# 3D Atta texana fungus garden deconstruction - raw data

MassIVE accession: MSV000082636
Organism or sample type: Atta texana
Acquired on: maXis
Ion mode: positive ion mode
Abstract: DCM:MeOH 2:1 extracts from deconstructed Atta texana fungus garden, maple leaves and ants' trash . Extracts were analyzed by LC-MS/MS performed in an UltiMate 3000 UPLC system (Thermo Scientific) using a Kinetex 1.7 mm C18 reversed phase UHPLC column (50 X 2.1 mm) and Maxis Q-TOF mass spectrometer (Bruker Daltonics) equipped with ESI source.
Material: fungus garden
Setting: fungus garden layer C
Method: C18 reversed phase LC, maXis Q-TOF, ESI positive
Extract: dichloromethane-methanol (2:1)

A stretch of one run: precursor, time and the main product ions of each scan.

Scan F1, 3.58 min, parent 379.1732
strong (>30%): 205.1284 379.1724
medium (5-30%): 119.0885 123.0800 135.1148 137.0983 137.1343 149.0983 149.1337 183.1491 191.1765 199.1470 211.1519 214.1307 241.1287 317.1721 363.1837 377.1608

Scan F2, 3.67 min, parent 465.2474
strong (>30%): 465.2462
medium (5-30%): 119.0854 145.1014 149.0928 159.1169 187.1157 191.1071 199.1149 205.1204 209.1299 213.1268 217.1254 221.1140 243.1401 447.2329 449.2503 463.1954 463.2286

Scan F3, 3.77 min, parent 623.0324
strong (>30%): 477.9888 540.0057 558.0172 623.0316
medium (5-30%): 289.9424 331.9543 351.9603 393.9697 395.9669 413.9777 415.9713 455.9876 457.9836 475.9933 541.0070
weak (<5%): 287.9466 291.9383 353.9571

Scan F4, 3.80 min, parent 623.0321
strong (>30%): 477.9895 540.0062 558.0172 623.0325
medium (5-30%): 289.9428 331.9532 351.9596 393.9706 413.9764 415.9731 455.9878 457.9837 475.9939 541.0087
weak (<5%): 287.9477 291.9378 353.9544 478.9878

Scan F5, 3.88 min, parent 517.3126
strong (>30%): 517.3117
medium (5-30%): 105.0682 119.0855 133.0997 145.1003 149.1286 177.0938 185.1326 209.1256 211.1087 215.1426 219.1388 223.1483 231.1334 481.2953 499.2975 515.2321 515.3116

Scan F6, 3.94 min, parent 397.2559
strong (>30%): 337.2719 395.2386 397.2540
medium (5-30%): 97.0640 109.1058 119.0858 125.0578 128.0777 165.0910 181.1194 183.1149 187.1478 223.1116 253.1078 277.1600 281.1524 335.2560 381.2631

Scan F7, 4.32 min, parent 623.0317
strong (>30%): 477.9893 540.0059 558.0158 623.0321
medium (5-30%): 287.9458 289.9421 331.9534 333.9503 351.9590 393.9706 413.9775 415.9734 455.9877 457.9836 475.9935 541.0090
weak (<5%): 269.9385 395.9689

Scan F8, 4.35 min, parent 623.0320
strong (>30%): 477.9885 540.0054 558.0163 623.0312
medium (5-30%): 289.9428 331.9543 351.9603 393.9701 413.9774 415.9724 455.9873 457.9819 475.9936 478.9834 541.0070
weak (<5%): 269.9375 329.9568 559.0210

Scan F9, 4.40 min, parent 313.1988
strong (>30%): 313.2009
medium (5-30%): 107.0851 109.1058 115.0740 132.0998 135.1186 156.1401 173.1295 175.1101 203.1465 233.1040 244.0462 263.1296 271.1553 272.1635
weak (<5%): 138.1379 178.0928 197.1396

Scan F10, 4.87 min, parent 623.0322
strong (>30%): 477.9894 540.0059 558.0167 623.0314
medium (5-30%): 269.9356 289.9438 331.9530 351.9596 393.9716 413.9764 415.9713 455.9860 457.9833 475.9938 541.0106
weak (<5%): 287.9469 353.9565 395.9659

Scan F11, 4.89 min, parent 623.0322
strong (>30%): 477.9886 540.0062 558.0167 623.0320
medium (5-30%): 289.9423 331.9539 351.9597 393.9698 413.9774 415.9718 455.9871 457.9826 475.9930 541.0090
weak (<5%): 269.9363 329.9580 353.9579 478.9898

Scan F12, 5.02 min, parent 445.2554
strong (>30%): 188.1430
medium (5-30%): 105.0712 119.0855 143.0844 147.1152 159.1023 161.1310 189.1460 206.1545
weak (<5%): 121.1053 129.0708 135.1149 144.0879 159.0826 162.1397 171.1135 211.1495 250.1844

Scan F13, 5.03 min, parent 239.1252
strong (>30%): 178.1226
medium (5-30%): 136.1117 148.0748 179.1224
weak (<5%): 109.0671 112.0884 117.0689 124.0797 137.0992 149.0833 150.1238 155.0020 162.0925 180.1277 203.0554 207.0640 209.1408 225.0714

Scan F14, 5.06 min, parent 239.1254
strong (>30%): 178.1234
medium (5-30%): 108.0811 109.0645 121.0901 136.0811 136.1098 137.0917 148.0731 179.1256
weak (<5%): 95.0789 119.0170 130.0806 141.1338 163.0950 178.0952 180.1158 188.0666 230.0266

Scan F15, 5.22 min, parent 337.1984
strong (>30%): 337.1964
medium (5-30%): 134.9948 136.0718 139.0758 146.1045 150.1342 151.1186 152.1065 174.1381 176.1399 182.9330 183.0175 185.0937 195.1132 201.1643 224.1315 239.1046 304.2877

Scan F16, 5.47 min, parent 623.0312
strong (>30%): 477.9895 540.0055 558.0152 623.0310
medium (5-30%): 240.1740 289.9442 291.9387 331.9540 351.9603 393.9710 413.9746 415.9717 455.9875 457.9825 475.9926 478.9888 541.0068 562.2598

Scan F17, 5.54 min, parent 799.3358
strong (>30%): 297.1849 739.3137 799.3373
medium (5-30%): 181.1005 199.1465 201.1612 237.1632 298.1884 318.3006 319.3009 357.2059 499.2279 500.2306 619.2790 679.2944 680.2954 681.2938 740.3096

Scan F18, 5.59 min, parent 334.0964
strong (>30%): 149.0593
medium (5-30%): 105.0336 150.0629 215.0242

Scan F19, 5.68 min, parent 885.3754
strong (>30%): 885.3715
medium (5-30%): 323.1989 383.2248 645.3004 705.3136 765.3301 766.3282 825.3514 826.3548
weak (<5%): 163.0714 183.1138 263.1761 267.1537 355.0703 384.2202 525.2422 706.3060 827.3553

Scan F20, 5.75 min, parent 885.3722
strong (>30%): 825.3491 885.3732
medium (5-30%): 323.2007 383.2219 705.3152 765.3363 766.3177 826.3530 827.3516
weak (<5%): 137.1339 179.1059 183.1174 239.1202 423.3056 443.2511 477.2420 766.3790 767.3364

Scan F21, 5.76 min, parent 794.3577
strong (>30%): 734.3301 794.3542
medium (5-30%): 292.2046 293.2112 352.2238 554.2729 614.2936 674.3010 675.3132 735.3434
weak (<5%): 143.0882 195.1171 251.1565 294.2090 337.2085 353.2320 676.3326 736.3255

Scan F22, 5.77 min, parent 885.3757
strong (>30%): 765.3254 825.3585 885.3701
medium (5-30%): 169.0991 173.0719 195.1216 263.1663 297.1729 321.1655 323.1967 324.2076 383.2205 465.2226 645.2986 705.3046 706.3212 766.3314 826.3665

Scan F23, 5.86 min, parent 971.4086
strong (>30%): 971.4096
medium (5-30%): 187.0363 187.1194 235.1767 349.2162 409.2396 410.2354 469.2552 470.2529 497.2883 499.3365 551.2621 851.3542 852.3776 911.3834 912.3708 913.3685 913.4219

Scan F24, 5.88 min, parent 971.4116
strong (>30%): 971.4064
medium (5-30%): 200.1484 234.1479 349.2190 409.2543 469.2563 483.3516 499.3274 791.3623 851.3751 852.3721 911.3889 912.3879 913.3871
weak (<5%): 189.1079 245.1331 261.1609 507.3298

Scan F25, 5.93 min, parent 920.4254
strong (>30%): 920.4250
medium (5-30%): 187.1089 201.1260 235.1316 365.2061 418.2715 465.2582 494.3271 497.3151 649.3179 800.3858 801.3936 860.3821 860.4181 861.4236 862.3762 862.4090 917.5369

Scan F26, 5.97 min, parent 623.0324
strong (>30%): 477.9891 540.0064 558.0176 623.0330
medium (5-30%): 289.9444 331.9540 351.9590 393.9718 413.9787 415.9722 455.9879 475.9943 541.0091
weak (<5%): 269.9377 287.9483 373.9631 457.9845 478.9879

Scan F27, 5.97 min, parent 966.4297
strong (>30%): 966.4315
medium (5-30%): 293.0732 344.2376 404.2578 464.2769 786.3668 846.3895 847.3932 906.4149 907.4084
weak (<5%): 167.0535 207.1149 405.2554 621.2652 726.3483 848.3918 908.4136 911.3965

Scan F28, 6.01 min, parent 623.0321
strong (>30%): 477.9878 540.0051 558.0160 623.0303
medium (5-30%): 269.9368 289.9422 331.9545 333.9519 351.9584 393.9705 395.9641 413.9757 415.9719 455.9866 457.9847 475.9936 541.0075 559.0208

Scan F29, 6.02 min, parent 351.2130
strong (>30%): 182.1171 351.2121
medium (5-30%): 109.1038 123.0819 163.1138 164.1080 165.0921 200.1261 206.1181 255.2215 279.1559 301.2186 312.2466
weak (<5%): 123.1137 213.1592 224.1327 230.1414 302.2195

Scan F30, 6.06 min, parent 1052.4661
strong (>30%): 1052.4617
medium (5-30%): 346.3297 932.4254 992.4425 993.4539
weak (<5%): 299.0667 328.1228 328.3185 430.2690 550.3157 555.2980 610.3408 612.3102 812.3810 872.3906 933.4307 934.4104 994.4736

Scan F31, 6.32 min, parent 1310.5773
strong (>30%): 1310.5667
medium (5-30%): 95.0861 129.0661 138.0946 167.1654 227.1716 247.1341 249.1812 448.2898 449.3004 470.1389 595.2042 636.1925 706.3884 975.7937 996.4326 1251.5717 1307.5494

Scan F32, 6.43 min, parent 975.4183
strong (>30%): 915.4018 975.4156
medium (5-30%): 169.0949 183.1198 221.1346 353.2238 380.2430 413.2434 478.2785 501.3234 621.3429 675.3112 735.3424 795.3492 855.3636 856.3715 916.3932 917.3945

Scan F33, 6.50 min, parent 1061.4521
strong (>30%): 1061.4501
medium (5-30%): 117.0661 168.0910 266.1832 289.1754 315.1988 941.4026 1001.4330 1002.4317
weak (<5%): 169.1037 253.1860 402.3657 538.2809 571.3376 660.2097 755.3272 778.8663 947.6057

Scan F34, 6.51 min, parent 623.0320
strong (>30%): 477.9893 540.0054 558.0166 623.0319
medium (5-30%): 289.9425 331.9530 351.9590 393.9695 395.9654 413.9760 415.9719 455.9863 457.9838 475.9937 541.0085
weak (<5%): 269.9373 353.9547 478.9840

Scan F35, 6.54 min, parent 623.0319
strong (>30%): 477.9879 540.0043 558.0176 623.0305
medium (5-30%): 287.9474 289.9417 331.9536 333.9489 351.9575 353.9549 393.9699 395.9686 413.9763 415.9720 455.9858 457.9817 475.9923 541.0066

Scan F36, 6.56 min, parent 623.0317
strong (>30%): 477.9885 540.0049 558.0148 623.0306
medium (5-30%): 289.9428 331.9525 351.9591 393.9699 413.9766 415.9701 455.9881 457.9824 475.9921 541.0092
weak (<5%): 269.9391 291.9387 353.9537 478.9877

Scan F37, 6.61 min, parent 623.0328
strong (>30%): 477.9888 540.0050 558.0153 623.0316
medium (5-30%): 191.1055 287.9469 289.9406 331.9540 351.9594 353.9552 393.9695 413.9774 415.9720 455.9858 457.9814 475.9926 541.0085
weak (<5%): 251.1270

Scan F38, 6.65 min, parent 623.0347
strong (>30%): 477.9890 540.0041 558.0157 623.0285
medium (5-30%): 191.1065 209.1157 251.1274 289.9443 290.9262 331.9527 351.9613 393.9704 413.9762 415.9704 455.9863 457.9816 475.9922 541.0079

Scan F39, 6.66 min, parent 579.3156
strong (>30%): 219.1362 265.1434 519.2893 579.3113
medium (5-30%): 189.1275 201.1258 220.1377 247.0926 247.1322 279.1568 325.1609 347.1386 355.2570 407.1642 520.2932 520.3240 577.3876 577.4274

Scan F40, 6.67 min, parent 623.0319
strong (>30%): 477.9881 540.0065 558.0167 623.0314
medium (5-30%): 289.9434 290.9278 291.9384 331.9520 351.9597 393.9698 413.9756 415.9728 455.9865 457.9828 475.9921 541.0067 545.2167 607.2571

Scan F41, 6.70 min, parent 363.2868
strong (>30%): 363.2874
medium (5-30%): 157.0989 167.0854 361.1925
weak (<5%): 113.0913 123.1152 129.0667 131.0844 139.0797 143.0801 197.1365 218.0779 267.1889 308.0887 318.3032 324.3663 334.2088 359.2394

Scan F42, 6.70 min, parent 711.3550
strong (>30%): 217.1209 711.3502
medium (5-30%): 155.0645 173.1280 179.0992 189.0856 200.1168 218.1222 235.1369 277.1438 295.1588 337.1630 355.1767 457.2090 479.1669 651.3484 708.5023 709.4528

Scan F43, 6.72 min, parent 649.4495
strong (>30%): 649.4493
weak (<5%): 105.0690 117.0686 129.0697 139.0755 145.1061 150.1406 179.1064 187.1483 233.1512 243.1364 261.2575 311.2280 405.1793 423.2533 520.3315 591.3190 647.4315

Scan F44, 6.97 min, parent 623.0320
strong (>30%): 477.9893 540.0057 558.0166 623.0320
medium (5-30%): 289.9440 291.9392 331.9542 351.9603 393.9695 413.9762 415.9732 455.9865 457.9835 475.9938 478.9895 541.0079 607.2568
weak (<5%): 395.9652

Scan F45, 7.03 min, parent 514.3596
strong (>30%): 117.0921 175.1318 313.2000 331.2093 389.2518 447.2905 505.3344
medium (5-30%): 233.1736 314.2021 371.2506 387.2311 390.2542 429.2775 437.3360 448.2974 495.3428 503.3197 514.3610

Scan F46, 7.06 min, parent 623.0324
strong (>30%): 477.9897 540.0059 558.0158 623.0314
medium (5-30%): 269.9354 289.9436 331.9529 351.9597 393.9699 413.9751 415.9709 455.9857 457.9843 475.9931 541.0068
weak (<5%): 290.9274 391.9765 478.9857

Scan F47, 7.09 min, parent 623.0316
strong (>30%): 477.9913 540.0090 558.0187 623.0350
medium (5-30%): 289.9434 331.9549 351.9637 393.9717 413.9786 415.9743 455.9896 457.9857 475.9964 478.9933 541.0109 559.0214
weak (<5%): 287.9483 353.9574

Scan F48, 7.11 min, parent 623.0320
strong (>30%): 477.9890 540.0055 558.0178 623.0317
medium (5-30%): 289.9440 331.9538 351.9606 353.9537 393.9712 413.9796 415.9726 455.9869 457.9873 475.9933 541.0088
weak (<5%): 269.9349 290.9267 478.9911

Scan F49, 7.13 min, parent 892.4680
strong (>30%): 892.4596
medium (5-30%): 338.2097 339.2218 356.2253 398.2332 832.4399 833.4491 834.4406
weak (<5%): 292.1993 293.2131 294.2193 310.2046 399.2285 416.2392 458.2751 720.3148 772.4249 837.4274

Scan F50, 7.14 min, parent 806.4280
strong (>30%): 806.4348
medium (5-30%): 156.0777 179.1114 184.0731 226.1519 253.1154 266.1904 284.1958 294.1877 295.1826 312.1969 323.0590 338.2088 369.2776 372.2139 686.3800 746.4038 747.4057

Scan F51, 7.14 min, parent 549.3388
strong (>30%): 549.3361
medium (5-30%): 109.0629 131.0593 157.0892 165.0840 177.0927 181.0819 184.0755 184.1017 191.0999 193.1209 272.1661 276.0909 377.1632 466.2390 494.0047 521.2462 546.4834

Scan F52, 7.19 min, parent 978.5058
strong (>30%): 978.5039
medium (5-30%): 318.2198 364.2275 424.2574 425.2534 484.2755 858.4692 918.4844 920.4889
weak (<5%): 277.1507 421.3031 429.2296 481.3286 502.2780 746.3564 806.3453 859.4799 919.4677

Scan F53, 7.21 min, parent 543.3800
strong (>30%): 117.0928 175.1343 233.1797 313.1963 331.2062 389.2496 390.2553 447.2914 505.3350 541.3187
medium (5-30%): 115.0715 197.1110 273.1667 289.1408 332.2142 445.2789 506.3407 541.3785

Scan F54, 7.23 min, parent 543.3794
strong (>30%): 117.0908 175.1336 233.1710 313.1997 331.2082 389.2500 447.2939 505.3375
medium (5-30%): 115.0752 157.1243 255.1538 371.2433 390.2529 429.2849 448.2923 487.3195 503.3202 540.3459

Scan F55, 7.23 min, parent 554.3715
strong (>30%): 554.3724
medium (5-30%): 117.0931 118.0942 135.0801 175.1358 233.1788 299.1945 313.2030 331.2085 340.3210 341.3209 387.2397 389.2498 447.2946 495.3440 497.2920 505.3324 552.3313

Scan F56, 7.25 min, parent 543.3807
strong (>30%): 117.0906 175.1320 313.1988 331.2097 389.2518 447.2898 505.3347
medium (5-30%): 197.1167 233.1727 255.1583 371.2399 390.2584 429.2894 445.2747 448.2969 483.2768 503.3185 506.3347

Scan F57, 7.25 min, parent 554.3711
strong (>30%): 554.3680
medium (5-30%): 117.0896 175.1330 176.1347 233.1756 278.1394 313.2021 331.2076 340.3245 389.2496 447.2953 495.2729 497.2858 505.3394 506.3350 511.3464 552.3445
weak (<5%): 448.2966

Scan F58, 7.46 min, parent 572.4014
strong (>30%): 117.0905 175.1330 233.1747 313.1981 331.2081 389.2492 447.2928 505.3315 563.3774
medium (5-30%): 157.1252 340.2115 371.2393 390.2546 448.2955 487.3182 503.3172 506.3331 570.3860

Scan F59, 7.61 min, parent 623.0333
strong (>30%): 477.9894 540.0058 558.0171 623.0323
medium (5-30%): 289.9405 331.9532 351.9580 393.9715 413.9785 415.9729 455.9874 457.9844 475.9916 541.0092
weak (<5%): 125.9911 291.9353 333.9499 559.0182

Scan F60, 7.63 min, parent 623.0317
strong (>30%): 477.9886 540.0059 558.0156 623.0312
medium (5-30%): 287.9460 289.9419 291.9406 331.9521 351.9604 393.9698 413.9764 415.9720 455.9873 457.9835 475.9924 541.0085 559.0207 621.2682
